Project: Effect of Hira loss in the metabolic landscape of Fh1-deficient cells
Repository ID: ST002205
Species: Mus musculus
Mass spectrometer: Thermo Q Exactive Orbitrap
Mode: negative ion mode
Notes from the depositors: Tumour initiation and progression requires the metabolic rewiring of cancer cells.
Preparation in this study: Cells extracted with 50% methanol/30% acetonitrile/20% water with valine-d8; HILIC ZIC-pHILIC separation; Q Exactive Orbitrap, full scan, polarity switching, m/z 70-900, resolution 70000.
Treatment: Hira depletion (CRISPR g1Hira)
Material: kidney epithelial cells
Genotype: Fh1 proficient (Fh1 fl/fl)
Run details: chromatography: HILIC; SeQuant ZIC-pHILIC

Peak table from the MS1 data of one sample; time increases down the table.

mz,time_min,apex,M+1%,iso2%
403.557,12.72,8.2e4,-,-
282.954,12.74,1.1e6,-,-
527.958,12.74,6.4e5,27,-
87.009,12.74,4.2e5,-,-
282.963,12.74,3.3e5,-,-
158.926,12.74,1.8e5,-,-
701.944,12.74,1.4e5,-,-
284.912,12.74,1.1e5,-,-
127.040,12.74,8.2e4,-,-
198.992,12.76,1.8e5,-,-
205.036,12.76,1.4e5,-,-
625.948,12.76,1.4e5,-,-
125.900,12.76,1.3e5,-,-
138.020,12.78,8.0e5,-,-
742.070,12.78,1.5e5,27,-
303.084,12.79,8.4e5,14,-
401.051,12.81,4.2e5,16,-
96.977,12.81,8.8e4,-,-
150.971,12.83,1.9e5,-,-
198.894,12.85,1.4e5,-,-
136.992,12.91,6.4e5,-,-
96.977,12.93,1.1e5,-,-
225.008,12.93,1.0e5,-,-
182.997,12.93,9.2e4,-,-
338.067,12.93,8.7e4,-,-
182.977,12.93,8.4e4,-,-
178.885,12.95,5.1e5,-,-
125.900,12.95,1.4e5,-,-
219.187,12.95,9.0e4,-,-
88.988,12.97,7.6e5,-,-
402.012,12.97,4.5e5,11,-
394.847,12.97,1.7e5,-,-
236.024,12.97,9.8e4,-,-
352.891,12.97,9.4e4,-,-
213.186,12.97,8.6e4,-,-
289.068,12.99,2.8e5,-,-
387.047,12.99,8.6e4,-,-
129.092,13.01,9.6e5,11,6
387.035,13.01,1.5e5,-,-
186.965,13.01,1.0e5,-,-
